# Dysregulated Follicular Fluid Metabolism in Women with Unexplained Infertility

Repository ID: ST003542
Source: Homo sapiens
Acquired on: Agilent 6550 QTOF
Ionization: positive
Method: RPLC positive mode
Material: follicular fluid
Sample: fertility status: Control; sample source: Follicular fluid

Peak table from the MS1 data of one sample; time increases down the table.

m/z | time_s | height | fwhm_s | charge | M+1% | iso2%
156.9748 | 1303 | 3.9e2 | 9 | - | - | -
108.0666 | 1305 | 1.6e3 | 22 | - | - | -
147.0440 | 1305 | 1.3e3 | 42 | - | - | -
162.0528 | 1306 | 8.7e2 | 12 | - | - | -
197.0773 | 1306 | 4.3e2 | 14 | - | - | -
238.0547 | 1306 | 3.7e2 | 10 | - | - | -
193.0827 | 1306 | 3.7e2 | 7 | - | - | -
482.6338 | 1306 | 2.9e2 | 19 | - | - | -
187.0629 | 1307 | 5.7e2 | 30 | - | - | -
192.8437 | 1307 | 4.9e2 | 17 | - | - | -
130.0853 | 1307 | 4.5e2 | 10 | - | - | -
208.9536 | 1307 | 3.8e2 | 9 | - | - | -
240.0569 | 1307 | 3.7e2 | 15 | - | - | -
114.0558 | 1309 | 4.3e2 | 8 | - | - | -
231.0833 | 1309 | 3.7e2 | 31 | - | - | -
255.2294 | 1309 | 3.2e2 | 10 | - | - | -
148.0408 | 1310 | 6.9e2 | 84 | - | - | -
155.1077 | 1310 | 4.7e2 | 12 | - | - | -
140.0685 | 1310 | 4.5e2 | 12 | - | - | -
115.0740 | 1310 | 3.7e2 | 13 | - | - | -
200.0927 | 1311 | 8.8e2 | 42 | - | - | -
243.9234 | 1311 | 4.2e2 | 30 | - | - | -
145.0372 | 1312 | 6.0e2 | 11 | - | - | -
284.2647 | 1312 | 4.5e2 | 25 | - | - | -
190.8468 | 1312 | 3.8e2 | 30 | - | - | -
157.0496 | 1312 | 2.9e2 | 15 | - | - | -
148.0959 | 1312 | 2.5e2 | 13 | - | - | -
120.0535 | 1313 | 6.8e2 | 11 | - | - | -
188.0693 | 1313 | 4.4e2 | 33 | - | - | -
143.0833 | 1313 | 3.2e2 | 18 | - | - | -
145.9650 | 1313 | 2.9e2 | 8 | - | - | -
181.0607 | 1314 | 6.4e2 | 12 | - | - | -
137.0240 | 1314 | 6.4e2 | 44 | - | - | -
200.0009 | 1314 | 4.3e2 | 32 | - | - | -
129.0535 | 1314 | 3.7e2 | 10 | - | - | -
207.1366 | 1314 | 3.4e2 | 13 | - | - | -
117.9933 | 1316 | 7.0e2 | 12 | - | - | -
161.0595 | 1316 | 6.0e2 | 20 | - | - | -
114.0624 | 1316 | 4.8e2 | 14 | - | - | -
172.9879 | 1316 | 3.9e2 | 18 | - | - | -
150.0247 | 1316 | 3.6e2 | 8 | - | - | -
167.0323 | 1316 | 3.5e2 | 10 | - | - | -
141.0899 | 1317 | 5.1e2 | 104 | - | - | -
274.9806 | 1317 | 4.2e2 | 10 | - | - | -
174.0542 | 1317 | 3.9e2 | 8 | - | - | -
208.1333 | 1317 | 3.8e2 | 8 | - | - | -
182.0644 | 1317 | 3.6e2 | 11 | - | - | -
197.1521 | 1317 | 3.2e2 | 9 | - | - | -
191.0781 | 1317 | 2.9e2 | 8 | - | - | -
149.0589 | 1318 | 1.0e3 | 11 | - | - | -
207.0787 | 1318 | 5.8e2 | 46 | - | - | -
253.2138 | 1318 | 3.4e2 | 13 | - | - | -
187.0599 | 1320 | 7.1e2 | 14 | - | - | -
153.0585 | 1320 | 6.5e2 | 28 | - | - | -
178.0724 | 1320 | 4.7e2 | 29 | - | - | -
326.2930 | 1320 | 4.0e2 | 16 | - | - | -
215.1249 | 1320 | 3.0e2 | 15 | - | - | -
113.1319 | 1320 | 2.9e2 | 7 | - | - | -
149.0689 | 1321 | 7.3e2 | 8 | - | - | -
155.0695 | 1321 | 6.8e2 | 50 | - | - | -
133.9715 | 1321 | 5.0e2 | 20 | - | - | -
156.9752 | 1321 | 3.9e2 | 9 | - | - | -
191.1052 | 1321 | 3.3e2 | 20 | - | - | -
478.6146 | 1321 | 3.2e2 | 8 | - | - | -
206.9847 | 1322 | 4.9e2 | 23 | - | - | -
201.0719 | 1322 | 4.8e2 | 7 | - | - | -
147.0230 | 1322 | 4.7e2 | 9 | - | - | -
215.0866 | 1322 | 4.6e2 | 15 | - | - | -
221.1136 | 1322 | 4.4e2 | 26 | - | - | -
162.0580 | 1323 | 5.8e2 | 9 | - | - | -
165.0529 | 1323 | 5.6e2 | 21 | - | - | -
150.0552 | 1323 | 5.0e2 | 20 | - | - | -
132.9009 | 1323 | 4.9e2 | 6 | - | - | -
267.0778 | 1323 | 4.2e2 | 42 | - | - | -
209.1146 | 1323 | 3.9e2 | 30 | - | - | -
182.0158 | 1323 | 3.5e2 | 21 | - | - | -
133.0653 | 1324 | 6.2e2 | 46 | - | - | -
128.9502 | 1324 | 3.6e2 | 32 | - | - | -
207.1367 | 1325 | 3.4e2 | 8 | - | - | -
259.0568 | 1327 | 6.7e2 | 17 | - | - | -
191.0813 | 1327 | 4.9e2 | 30 | - | - | -
163.1114 | 1327 | 4.6e2 | 139 | - | - | -
193.0836 | 1327 | 4.2e2 | 36 | - | - | -
118.0647 | 1327 | 4.2e2 | 8 | - | - | -
268.0041 | 1327 | 3.9e2 | 27 | - | - | -
129.0542 | 1328 | 4.7e2 | 10 | - | - | -
165.0593 | 1328 | 4.7e2 | 14 | - | - | -
168.0659 | 1328 | 3.2e2 | 10 | - | - | -
213.1083 | 1328 | 3.1e2 | 9 | - | - | -
196.8624 | 1328 | 3.1e2 | 13 | - | - | -
101.0784 | 1329 | 3.8e2 | 12 | - | - | -
223.1300 | 1329 | 3.4e2 | 16 | - | - | -
476.6181 | 1329 | 3.0e2 | 14 | - | - | -
146.9939 | 1332 | 5.9e2 | 77 | - | - | -
145.1012 | 1332 | 4.4e2 | 24 | - | - | -
208.9542 | 1332 | 3.5e2 | 16 | - | - | -
101.0591 | 1332 | 3.5e2 | 21 | - | - | -
221.1521 | 1332 | 3.4e2 | 22 | - | - | -
385.3435 | 1332 | 3.0e2 | 11 | - | - | -
137.0692 | 1333 | 1.4e3 | 13 | - | - | -
125.0693 | 1333 | 1.0e3 | 69 | - | - | -
181.0839 | 1333 | 8.3e2 | 57 | - | - | -
142.9820 | 1333 | 4.3e2 | 19 | - | - | -
316.9362 | 1333 | 3.3e2 | 9 | - | - | -
544.5882 | 1333 | 3.0e2 | 18 | - | - | -
136.9653 | 1333 | 2.5e2 | 17 | - | - | -
145.0665 | 1334 | 8.7e2 | 50 | - | - | -
112.9690 | 1334 | 4.7e2 | 17 | - | - | -
231.0832 | 1334 | 3.8e2 | 22 | - | - | -
187.0646 | 1335 | 6.8e2 | 31 | - | - | -
193.0474 | 1335 | 4.1e2 | 20 | - | - | -
334.1033 | 1335 | 2.8e2 | 11 | - | - | -
279.2301 | 1336 | 4.9e2 | 77 | - | - | -
301.1381 | 1336 | 4.1e2 | 9 | - | - | -
182.0809 | 1336 | 3.4e2 | 6 | - | - | -
208.1325 | 1336 | 3.3e2 | 9 | - | - | -
132.9004 | 1336 | 2.4e2 | 7 | - | - | -
147.0527 | 1337 | 1.3e3 | 34 | - | - | -
137.0411 | 1337 | 6.1e2 | 16 | - | - | -
114.0545 | 1337 | 6.0e2 | 9 | - | - | -
265.0597 | 1337 | 4.7e2 | 29 | - | - | -
254.8226 | 1337 | 4.4e2 | 13 | - | - | -
302.1940 | 1337 | 3.9e2 | 11 | - | - | -
284.2643 | 1337 | 3.8e2 | 11 | - | - | -
192.0159 | 1337 | 3.6e2 | 10 | - | - | -
274.9814 | 1337 | 3.3e2 | 12 | - | - | -
142.0855 | 1339 | 3.9e2 | 20 | - | - | -
160.0039 | 1339 | 3.0e2 | 11 | - | - | -
316.0135 | 1339 | 2.7e2 | 14 | - | - | -
209.1522 | 1340 | 5.6e2 | 26 | - | - | -
102.0539 | 1340 | 3.9e2 | 27 | - | - | -
140.9859 | 1340 | 3.9e2 | 7 | - | - | -
181.0627 | 1341 | 7.6e2 | 37 | - | - | -
241.0471 | 1341 | 6.6e2 | 84 | - | - | -
240.0848 | 1341 | 4.9e2 | 12 | - | - | -
268.0038 | 1341 | 4.8e2 | 22 | - | - | -
238.0610 | 1341 | 4.3e2 | 13 | - | - | -
317.2411 | 1341 | 3.2e2 | 20 | - | - | -
149.0654 | 1343 | 1.2e3 | 19 | - | - | -
120.0485 | 1343 | 9.0e2 | 36 | - | - | -
162.0534 | 1343 | 7.6e2 | 42 | - | - | -
478.6143 | 1343 | 4.0e2 | 31 | - | - | -
202.9993 | 1343 | 3.3e2 | 11 | - | - | -
145.0384 | 1344 | 9.1e2 | 41 | - | - | -
134.0601 | 1344 | 6.3e2 | 67 | - | - | -
156.9752 | 1344 | 4.8e2 | 20 | - | - | -
148.0459 | 1344 | 4.7e2 | 7 | - | - | -
215.0877 | 1344 | 4.3e2 | 9 | - | - | -
126.0648 | 1344 | 4.1e2 | 11 | - | - | -
130.9973 | 1345 | 5.8e2 | 33 | - | - | -
182.0152 | 1345 | 4.8e2 | 13 | - | - | -
223.0916 | 1345 | 3.4e2 | 15 | - | - | -
175.0752 | 1346 | 4.6e2 | 13 | - | - | -
223.1300 | 1346 | 4.5e2 | 36 | - | - | -
162.9825 | 1346 | 3.3e2 | 13 | - | - | -
137.0364 | 1347 | 4.8e2 | 11 | - | - | -
198.0914 | 1347 | 3.4e2 | 28 | - | - | -
107.0584 | 1348 | 1.1e3 | 15 | - | - | -
360.7016 | 1348 | 4.2e2 | 47 | - | - | -
265.2507 | 1348 | 4.1e2 | 68 | - | - | -
206.9857 | 1348 | 3.3e2 | 9 | - | - | -
140.0691 | 1350 | 5.7e2 | 8 | - | - | -
199.0932 | 1350 | 4.2e2 | 32 | - | - | -
297.2392 | 1350 | 4.0e2 | 6 | - | - | -
250.0833 | 1350 | 3.1e2 | 9 | - | - | -
102.9475 | 1350 | 3.1e2 | 15 | - | - | -
316.9367 | 1350 | 3.0e2 | 15 | - | - | -
208.9531 | 1350 | 2.8e2 | 12 | - | - | -
193.0479 | 1351 | 6.1e2 | 5 | - | - | -
238.0668 | 1351 | 4.2e2 | 16 | - | - | -
200.0018 | 1351 | 3.8e2 | 9 | - | - | -
480.6121 | 1351 | 3.6e2 | 14 | - | - | -
125.0594 | 1352 | 8.8e2 | 36 | - | - | -
211.0889 | 1352 | 5.7e2 | 16 | - | - | -
334.1050 | 1352 | 3.9e2 | 9 | - | - | -
128.9501 | 1352 | 2.9e2 | 8 | - | - | -
190.0484 | 1352 | 2.9e2 | 10 | - | - | -
173.9983 | 1352 | 2.7e2 | 10 | - | - | -
233.0787 | 1354 | 4.5e2 | 26 | - | - | -
251.1989 | 1354 | 4.2e2 | 61 | - | - | -
165.0521 | 1354 | 4.0e2 | 9 | - | - | -
147.0530 | 1355 | 1.1e3 | 21 | - | - | -
120.0525 | 1355 | 7.1e2 | 12 | - | - | -
174.1116 | 1355 | 5.0e2 | 65 | - | - | -
147.1157 | 1355 | 4.6e2 | 33 | - | - | -
245.1021 | 1355 | 4.4e2 | 9 | - | - | -
198.1210 | 1355 | 2.5e2 | 11 | - | - | -
191.9396 | 1356 | 5.4e2 | 83 | - | - | -
175.0164 | 1356 | 4.3e2 | 19 | - | - | -
248.8046 | 1356 | 4.1e2 | 14 | - | - | -
162.1109 | 1356 | 3.7e2 | 23 | - | - | -
326.2928 | 1356 | 3.6e2 | 27 | - | - | -
259.0552 | 1357 | 5.1e2 | 7 | - | - | -
215.0851 | 1357 | 4.8e2 | 13 | - | - | -
113.1315 | 1357 | 2.8e2 | 8 | - | - | -
130.0852 | 1358 | 5.5e2 | 15 | - | - | -
171.1117 | 1358 | 4.5e2 | 26 | - | - | -
189.0683 | 1358 | 4.1e2 | 21 | - | - | -
231.0523 | 1358 | 3.6e2 | 18 | - | - | -
313.2708 | 1359 | 3.8e2 | 20 | - | - | -
223.0614 | 1359 | 3.8e2 | 18 | - | - | -
149.0692 | 1361 | 8.5e2 | 8 | - | - | -
426.6739 | 1361 | 5.2e2 | 198 | - | - | -
594.5305 | 1361 | 4.0e2 | 16 | - | - | -
154.1312 | 1361 | 3.8e2 | 18 | - | - | -
221.1135 | 1361 | 3.0e2 | 23 | - | - | -
137.0416 | 1362 | 5.5e2 | 19 | - | - | -
252.8989 | 1362 | 3.8e2 | 13 | - | - | -
157.0518 | 1362 | 3.4e2 | 12 | - | - | -
143.0835 | 1363 | 4.3e2 | 11 | - | - | -
418.6594 | 1363 | 3.7e2 | 40 | - | - | -
302.9094 | 1363 | 3.0e2 | 13 | - | - | -
199.9983 | 1365 | 4.4e2 | 16 | - | - | -
158.0200 | 1365 | 3.5e2 | 22 | - | - | -
478.6158 | 1365 | 3.3e2 | 7 | - | - | -
231.0830 | 1365 | 3.3e2 | 11 | - | - | -
147.0457 | 1366 | 1.3e3 | 14 | - | - | -
149.0597 | 1366 | 1.0e3 | 14 | - | - | -
484.6318 | 1366 | 2.8e2 | 13 | - | - | -
208.1315 | 1367 | 4.5e2 | 28 | - | - | -
102.0548 | 1367 | 3.9e2 | 25 | - | - | -
259.0575 | 1367 | 3.6e2 | 16 | - | - | -
135.0525 | 1368 | 1.7e3 | 61 | - | - | -
174.0578 | 1368 | 3.8e2 | 16 | - | - | -
172.9875 | 1369 | 4.1e2 | 13 | - | - | -
137.0364 | 1370 | 5.4e2 | 9 | - | - | -
254.8219 | 1370 | 4.4e2 | 34 | - | - | -
287.0498 | 1370 | 3.0e2 | 10 | - | - | -
253.1049 | 1372 | 4.6e2 | 9 | - | - | -
197.0306 | 1373 | 6.0e2 | 40 | - | - | -
211.0883 | 1373 | 3.9e2 | 11 | - | - | -
